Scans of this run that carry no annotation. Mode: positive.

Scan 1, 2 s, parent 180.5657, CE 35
69.034:1 105.034:100 106.037:8 135.055:3

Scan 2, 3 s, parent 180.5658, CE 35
69.034:1 105.034:100 106.037:8 111.968:1 124.039:1 135.055:3

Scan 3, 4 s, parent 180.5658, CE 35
105.034:100 106.037:8 124.040:1 135.055:3

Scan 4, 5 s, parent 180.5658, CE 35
105.034:100 106.037:9 111.968:1 124.039:1 135.055:3 135.081:1

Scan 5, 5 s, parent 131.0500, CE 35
57.070:3 71.049:2 74.024:3 74.097:4 84.044:100 84.081:3 85.028:2 85.048:4 85.065:3 88.039:3 91.054:3 102.091:2 112.076:3 131.054:3

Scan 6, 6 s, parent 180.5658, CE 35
69.034:1 105.034:100 106.037:8 111.969:1 135.055:3

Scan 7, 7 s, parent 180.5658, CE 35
105.034:100 106.037:8 124.039:1 135.055:3

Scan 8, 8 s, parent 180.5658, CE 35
105.034:100 106.037:8 124.039:1 135.055:3

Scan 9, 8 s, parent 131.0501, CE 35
57.070:3 71.049:2 74.024:4 74.096:5 84.044:100 84.081:3 85.048:5 85.065:3 88.039:2 91.054:3 102.092:2 112.076:3 113.060:2 131.054:3

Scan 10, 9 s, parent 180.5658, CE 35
69.034:1 105.034:100 106.037:8 111.969:1 124.039:1 135.055:3

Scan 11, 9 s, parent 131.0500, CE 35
57.070:4 71.049:2 74.024:3 74.096:4 84.044:100 84.081:3 85.048:5 85.065:3 88.039:3 89.019:2 91.054:3 112.076:3 113.060:2 131.054:4

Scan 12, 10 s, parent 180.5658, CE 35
105.034:100 106.037:8 124.039:1 135.055:3

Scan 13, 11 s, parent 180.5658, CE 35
105.034:100 106.037:7 124.039:1 135.055:3 135.081:1

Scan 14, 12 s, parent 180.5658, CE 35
105.034:100 106.037:7 124.039:1 135.055:3

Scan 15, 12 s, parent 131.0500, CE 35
57.070:4 71.049:2 74.024:3 74.097:5 84.044:100 84.081:3 85.048:5 85.065:2 88.039:2 89.018:2 91.054:3 112.076:3 113.060:2 131.054:3

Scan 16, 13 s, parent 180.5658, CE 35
69.034:1 105.034:100 106.037:7 124.039:1 135.055:4

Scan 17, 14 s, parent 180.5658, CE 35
69.034:1 105.034:100 106.037:8 135.055:3

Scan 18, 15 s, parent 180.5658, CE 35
105.034:100 106.037:8 124.039:1 135.055:4

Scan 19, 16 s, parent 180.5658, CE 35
69.034:1 105.034:100 106.037:8 124.040:1 135.055:3 135.081:1

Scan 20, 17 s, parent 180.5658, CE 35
105.034:100 106.037:7 111.968:1 124.039:1 135.055:3

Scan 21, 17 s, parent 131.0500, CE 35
57.070:2 71.049:2 74.024:3 74.096:4 84.044:100 84.081:2 85.028:2 85.048:5 85.065:3 88.039:3 91.054:3 112.076:3 113.060:2 131.054:3

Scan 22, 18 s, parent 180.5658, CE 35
69.034:1 105.034:100 106.037:8 124.039:1 135.055:3 135.081:1

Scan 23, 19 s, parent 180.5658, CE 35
69.034:1 105.034:100 106.037:8 124.039:1 135.055:3

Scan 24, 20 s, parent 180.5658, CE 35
105.034:100 106.037:8 124.039:1 135.055:3

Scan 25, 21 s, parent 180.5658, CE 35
69.034:1 105.034:100 106.037:9 135.055:4

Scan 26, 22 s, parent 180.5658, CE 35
69.034:1 105.034:100 106.037:8 111.969:1 135.055:3

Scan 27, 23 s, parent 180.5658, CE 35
69.034:1 105.034:100 106.037:7 124.039:1 135.055:3

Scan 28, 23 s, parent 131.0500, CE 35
57.070:4 71.049:2 74.024:3 74.097:5 84.044:100 84.081:3 85.048:6 85.065:2 88.039:2 91.054:3 102.092:2 112.076:3 113.060:2 131.054:3

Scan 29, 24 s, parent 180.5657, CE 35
69.034:1 105.034:100 106.037:8 124.039:1 135.055:4

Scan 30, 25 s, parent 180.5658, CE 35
105.034:100 106.037:8 124.039:1 135.055:3

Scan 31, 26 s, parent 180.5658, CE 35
69.034:1 105.034:100 106.037:8 124.039:1 135.055:3

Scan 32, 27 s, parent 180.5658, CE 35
69.034:1 105.034:100 106.037:8 135.056:3

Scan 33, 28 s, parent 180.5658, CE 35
69.034:1 105.034:100 106.037:8 124.039:1 135.055:3

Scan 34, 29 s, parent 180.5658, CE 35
105.034:100 106.037:8 124.039:1 135.055:4

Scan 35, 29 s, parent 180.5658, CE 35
105.034:100 106.037:8 124.039:1 135.055:3

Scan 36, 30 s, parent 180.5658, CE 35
69.034:1 105.034:100 106.037:8 124.040:1 135.055:3

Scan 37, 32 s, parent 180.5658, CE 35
105.034:100 106.037:9 135.055:3

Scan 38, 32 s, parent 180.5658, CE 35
105.034:100 106.037:7 124.039:1 135.055:3

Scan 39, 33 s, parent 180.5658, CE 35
69.034:1 105.034:100 106.037:8 135.055:4

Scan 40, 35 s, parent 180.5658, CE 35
105.034:100 106.037:8 124.040:1 135.055:3

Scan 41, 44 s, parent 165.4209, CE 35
62.982:100 70.003:11 79.966:10 126.090:11

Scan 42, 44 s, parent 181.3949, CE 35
60.611:100 64.768:82 65.720:86 70.669:80 71.408:76 83.768:98 128.598:92

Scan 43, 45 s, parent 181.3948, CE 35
65.088:65 104.992:80 153.097:66 162.998:100

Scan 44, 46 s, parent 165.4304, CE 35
62.982:100 80.948:12

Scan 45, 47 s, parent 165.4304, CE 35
62.982:100 64.085:6 64.087:5 80.948:39

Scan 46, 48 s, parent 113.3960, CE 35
72.044:3 86.071:100 104.082:2

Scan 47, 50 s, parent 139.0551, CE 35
92.050:7 94.065:12 139.058:100

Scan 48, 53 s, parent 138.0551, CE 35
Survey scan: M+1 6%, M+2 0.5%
94.065:1 138.055:100

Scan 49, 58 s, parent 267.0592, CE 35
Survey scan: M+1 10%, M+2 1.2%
55.034:3 110.071:10 114.055:3 156.077:14 267.059:100

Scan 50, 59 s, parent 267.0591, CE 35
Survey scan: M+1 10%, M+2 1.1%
51.095:3 56.384:3 63.188:3 67.449:3 75.652:3 82.320:3 110.072:8 137.620:3 151.297:3 155.237:3 156.077:8 226.363:12 226.379:14 267.059:100

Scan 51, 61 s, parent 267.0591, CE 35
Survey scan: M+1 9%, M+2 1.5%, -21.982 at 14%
79.891:4 110.072:8 130.975:4 131.098:4 156.077:13 267.059:100

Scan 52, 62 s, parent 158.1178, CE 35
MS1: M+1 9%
158.118:100

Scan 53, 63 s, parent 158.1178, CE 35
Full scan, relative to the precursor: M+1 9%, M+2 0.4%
158.118:100

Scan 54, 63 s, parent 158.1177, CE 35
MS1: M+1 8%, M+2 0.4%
158.118:100

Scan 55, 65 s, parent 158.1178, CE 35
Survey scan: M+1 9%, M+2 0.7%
158.093:1 158.118:100

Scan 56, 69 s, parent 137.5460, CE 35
91.054:80 94.040:59 110.035:65 119.049:100

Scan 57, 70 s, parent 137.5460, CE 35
73.028:42 91.054:100 94.040:37 96.044:44 119.016:39 119.049:84

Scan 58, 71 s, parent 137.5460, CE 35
55.018:94 65.006:46 73.028:46 91.054:100 94.040:29 95.060:27 96.044:55 96.056:37 110.035:30 110.060:77 119.016:80 119.049:44 120.045:48 121.040:73

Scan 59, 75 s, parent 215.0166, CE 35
72.081:100 73.084:4 114.055:2 215.017:1

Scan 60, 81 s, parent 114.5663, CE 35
44.050:100 86.071:46

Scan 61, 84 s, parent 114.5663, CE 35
44.050:100 86.071:52

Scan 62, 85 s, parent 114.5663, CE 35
44.050:100 86.071:49

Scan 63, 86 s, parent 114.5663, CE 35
44.050:100 86.071:53

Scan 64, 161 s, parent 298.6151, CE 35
166.072:100 167.069:1 167.076:6 226.368:2

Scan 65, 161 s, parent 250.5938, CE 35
136.062:100 137.059:2 137.065:5 232.083:1

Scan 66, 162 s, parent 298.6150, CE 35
166.072:100 167.069:1 167.076:6 226.366:2

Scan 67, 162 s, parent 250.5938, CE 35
136.062:100 137.059:2 137.065:5

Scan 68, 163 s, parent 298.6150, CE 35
166.072:100 167.076:6

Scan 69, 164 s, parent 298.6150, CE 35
166.072:100 167.069:1 167.076:6 226.365:2

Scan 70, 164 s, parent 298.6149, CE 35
166.072:100 167.076:6 226.374:3

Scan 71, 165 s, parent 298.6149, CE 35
166.072:100 167.076:5

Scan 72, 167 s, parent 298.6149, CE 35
166.072:100 167.076:6

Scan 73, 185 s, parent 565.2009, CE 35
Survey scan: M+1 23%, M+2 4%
151.062:100 152.065:6 226.367:5 226.384:1

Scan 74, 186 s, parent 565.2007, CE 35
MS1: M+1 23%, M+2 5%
151.062:100 152.065:6 226.365:5 226.382:3

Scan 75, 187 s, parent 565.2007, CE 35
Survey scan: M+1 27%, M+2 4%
151.062:100 152.065:5 226.364:5 226.380:4

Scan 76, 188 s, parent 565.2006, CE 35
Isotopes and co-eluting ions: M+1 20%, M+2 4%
151.062:100 152.065:5 226.372:9

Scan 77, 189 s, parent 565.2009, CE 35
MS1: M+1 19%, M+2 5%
151.062:100 152.058:1 152.065:5

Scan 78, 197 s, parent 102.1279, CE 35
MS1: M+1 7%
74.097:3 102.128:100

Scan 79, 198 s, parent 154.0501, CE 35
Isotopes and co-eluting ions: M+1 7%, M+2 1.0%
138.019:1 154.050:100

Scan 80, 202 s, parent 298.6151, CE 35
166.072:100 167.076:6

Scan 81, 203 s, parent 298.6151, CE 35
166.072:100 167.076:7

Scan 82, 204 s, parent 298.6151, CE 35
166.072:100 167.076:7 226.367:2

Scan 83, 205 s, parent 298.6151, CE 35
166.073:100 167.069:1 167.077:6

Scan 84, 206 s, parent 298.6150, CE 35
136.062:1 166.072:100 167.069:1 167.077:6

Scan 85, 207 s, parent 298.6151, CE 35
136.062:1 166.072:100 167.076:6

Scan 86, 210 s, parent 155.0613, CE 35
112.051:100 113.054:4

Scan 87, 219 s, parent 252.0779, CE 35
97.029:2 137.046:100 138.043:1 138.049:5

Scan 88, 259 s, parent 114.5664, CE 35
44.050:100 69.070:25 70.065:9 86.071:51

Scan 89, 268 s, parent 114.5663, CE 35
44.050:100 69.070:12 72.081:32 86.071:47

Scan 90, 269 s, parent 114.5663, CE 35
44.050:100 69.070:13 72.081:19 86.071:45

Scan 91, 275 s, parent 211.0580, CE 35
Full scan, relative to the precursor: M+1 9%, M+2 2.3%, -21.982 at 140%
70.065:4 88.059:1 110.061:1 120.950:1 166.049:1 170.028:2 194.118:1 211.058:100

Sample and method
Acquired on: Thermo Orbitrap Exploris 480
Preparation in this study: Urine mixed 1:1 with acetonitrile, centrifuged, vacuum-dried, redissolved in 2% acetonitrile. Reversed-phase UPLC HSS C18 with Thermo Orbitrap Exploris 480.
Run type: pooled QC
Run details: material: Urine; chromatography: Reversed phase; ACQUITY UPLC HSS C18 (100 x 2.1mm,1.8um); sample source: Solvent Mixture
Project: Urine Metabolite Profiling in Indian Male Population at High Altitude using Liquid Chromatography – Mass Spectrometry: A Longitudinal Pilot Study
